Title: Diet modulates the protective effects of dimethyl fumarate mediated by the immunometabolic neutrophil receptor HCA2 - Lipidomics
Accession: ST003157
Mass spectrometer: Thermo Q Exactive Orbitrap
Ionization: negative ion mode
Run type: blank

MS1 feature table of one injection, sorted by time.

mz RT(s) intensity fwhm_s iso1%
669.368 2043 1.9e4 5 -
483.120 2043 1.8e4 27 -
902.838 2044 2.3e4 12 -
828.850 2044 2.1e4 34 -
1119.764 2044 1.7e4 21 -
442.894 2046 3.4e4 225 -
750.462 2046 3.1e4 134 -
1554.738 2046 2.3e4 36 -
652.836 2046 2.2e4 11 -
1138.783 2046 1.9e4 15 -
480.954 2046 1.9e4 70 -
838.079 2046 1.8e4 15 -
1030.818 2047 3.0e4 63 -
528.816 2047 2.5e4 36 -
916.630 2047 2.5e4 17 -
579.873 2047 2.3e4 37 -
1192.755 2047 2.2e4 6 -
783.105 2047 2.1e4 39 -
987.068 2047 2.1e4 16 -
956.710 2047 1.9e4 27 -
330.963 2047 1.9e4 23 -
696.876 2047 1.9e4 9 -
1394.719 2047 1.9e4 5 -
1408.736 2048 2.6e4 31 -
787.847 2048 2.3e4 20 -
715.849 2048 1.9e4 39 -
1059.798 2048 1.8e4 10 -
1038.813 2050 2.8e4 8 -
976.846 2050 2.6e4 56 -
964.743 2050 2.3e4 28 -
566.901 2050 2.1e4 24 -
1212.994 2050 1.9e4 12 -
720.825 2050 1.8e4 19 -
604.872 2051 1.9e4 24 -
452.114 2051 1.8e4 8 -
692.448 2053 2.0e4 32 -
1473.726 2053 1.8e4 10 -
908.860 2054 2.7e4 107 -
1283.787 2055 2.8e4 29 -
891.723 2055 2.3e4 72 -
900.648 2055 2.1e4 11 -
908.778 2055 1.8e4 16 -
1269.768 2056 2.9e4 102 -
604.919 2056 1.8e4 24 -
707.824 2058 4.0e4 16 -
696.397 2058 3.9e4 38 -
756.504 2058 3.2e4 80 -
818.553 2058 2.2e4 53 -
768.900 2058 2.1e4 44 -
636.760 2058 1.8e4 12 -
740.848 2058 1.7e4 25 -
718.445 2059 2.8e4 53 -
1278.084 2059 2.7e4 53 -
516.796 2059 2.2e4 45 -
987.068 2059 1.9e4 16 -
1060.762 2061 2.4e4 45 -
1182.960 2061 2.4e4 52 -
1242.771 2061 1.9e4 13 -
1055.784 2061 1.9e4 12 -
916.854 2062 1.9e4 15 -
1351.777 2062 1.8e4 18 -
840.791 2063 2.1e4 41 -
704.815 2065 2.2e4 27 -
772.884 2065 2.2e4 35 -
818.833 2065 2.1e4 16 -
1305.112 2065 2.1e4 6 -
864.920 2065 1.9e4 17 -
594.883 2066 2.3e4 33 -
954.807 2066 2.2e4 25 -
719.859 2066 2.1e4 9 -
744.493 2066 1.8e4 17 -
714.928 2067 3.2e4 210 -
1155.929 2067 2.1e4 10 -
731.835 2067 2.1e4 9 -
1044.835 2068 2.8e4 36 -
326.188 2068 2.5e4 136 -
636.828 2068 2.2e4 33 -
633.824 2068 2.0e4 31 -
1032.809 2068 2.0e4 7 -
753.853 2068 1.8e4 9 -
1217.776 2070 2.7e4 11 -
1183.962 2070 2.4e4 43 -
1364.789 2070 2.0e4 7 -
760.862 2070 1.8e4 12 -
701.445 2071 3.1e4 161 -
1126.897 2071 2.9e4 87 -
652.837 2071 2.6e4 44 -
1540.721 2071 2.4e4 44 -
1124.767 2071 2.3e4 35 -
1408.733 2071 2.2e4 13 -
555.839 2071 2.1e4 14 -
1106.801 2071 1.9e4 14 -
809.720 2071 1.8e4 16 -
1014.825 2072 2.9e4 26 -
1239.021 2072 2.9e4 13 -
1554.738 2072 2.7e4 50 -
682.858 2072 2.6e4 133 -
966.740 2072 2.6e4 32 -
1071.822 2072 2.5e4 36 -
1394.719 2072 2.4e4 24 -
639.858 2072 2.0e4 7 -
1150.798 2072 2.0e4 13 -
330.963 2072 1.8e4 24 -
992.774 2074 2.3e4 16 -
1265.981 2074 1.9e4 12 -
964.741 2075 2.2e4 15 -
566.901 2075 2.0e4 8 -
458.001 2075 1.9e4 11 -
702.877 2075 1.8e4 12 -
823.735 2076 2.7e4 132 -
634.889 2076 2.1e4 34 -
896.755 2076 2.0e4 22 -
1038.815 2076 1.9e4 12 -
383.982 2076 1.8e4 16 -
1095.817 2078 3.3e4 65 -
970.826 2078 2.4e4 19 -
1194.996 2078 2.1e4 14 -
741.732 2078 1.9e4 27 -
900.837 2078 1.9e4 11 -
861.828 2079 3.3e4 38 -
671.881 2079 3.2e4 27 -
828.767 2079 2.8e4 25 -
1163.803 2079 2.3e4 12 -
742.874 2079 2.2e4 88 -
827.352 2079 2.1e4 17 -
763.491 2079 1.9e4 10 -
694.399 2081 5.8e4 183 -
570.833 2081 4.8e4 15 -
872.617 2081 3.3e4 11 -
716.461 2081 3.2e4 195 -
673.744 2081 2.9e4 99 -
718.445 2081 2.9e4 119 -
1340.746 2081 2.8e4 61 -
380.885 2081 2.7e4 42 -
1082.809 2081 2.6e4 17 -
483.120 2081 2.5e4 14 -
1182.721 2081 2.3e4 42 -
916.630 2081 2.3e4 34 -
924.787 2081 2.2e4 20 -
1127.900 2081 2.1e4 50 -
430.067 2081 2.1e4 17 -
1326.731 2081 2.1e4 16 -
744.493 2081 2.1e4 24 -
910.677 2081 2.1e4 36 -
1138.786 2081 2.0e4 16 -
1090.781 2081 2.0e4 16 -
1334.142 2081 2.0e4 13 -
739.867 2081 1.9e4 12 -
603.896 2081 1.9e4 58 -
883.648 2081 1.8e4 10 -
539.788 2081 1.8e4 19 -
818.834 2081 1.8e4 13 -
1003.832 2082 2.9e4 75 -
724.429 2082 2.7e4 109 -
812.604 2082 2.5e4 103 -
502.781 2082 2.4e4 14 -
1051.775 2082 2.2e4 15 -
1462.707 2082 2.2e4 16 -
966.741 2082 2.0e4 28 -
889.601 2082 1.8e4 24 -
908.777 2082 1.8e4 18 -
707.823 2083 2.3e4 62 -
861.346 2083 2.0e4 10 -
519.150 2083 1.9e4 33 -
1044.834 2084 2.1e4 9 -
1066.807 2086 2.4e4 10 -
647.861 2086 2.2e4 9 -
1285.762 2086 2.2e4 12 -
1055.784 2086 1.7e4 17 -
964.824 2087 2.0e4 26 -
740.848 2088 2.2e4 18 -
840.635 2089 2.0e4 81 -
660.711 2089 1.9e4 14 -
1202.783 2089 1.8e4 18 -
826.583 2091 6.1e4 99 -
656.716 2091 4.0e4 25 -
599.881 2091 4.0e4 28 -
746.512 2091 4.0e4 27 -
690.413 2091 3.8e4 42 -
380.921 2091 3.3e4 68 -
691.452 2091 3.1e4 115 -
473.091 2091 2.9e4 53 -
572.852 2091 2.8e4 83 -
516.796 2091 2.7e4 42 -
651.366 2091 2.7e4 48 -
760.779 2091 2.6e4 53 -
565.801 2091 2.6e4 47 -
502.781 2091 2.5e4 17 -
497.813 2091 2.5e4 6 -
465.787 2091 2.5e4 43 -
639.340 2091 2.4e4 26 -
479.803 2091 2.4e4 29 -
448.872 2091 2.3e4 29 -
741.732 2091 2.3e4 8 -
772.525 2091 2.1e4 14 -
845.588 2091 1.9e4 8 -
688.430 2092 3.7e4 112 -
790.521 2092 3.2e4 18 -
701.776 2092 2.4e4 28 -
692.448 2092 2.2e4 18 -
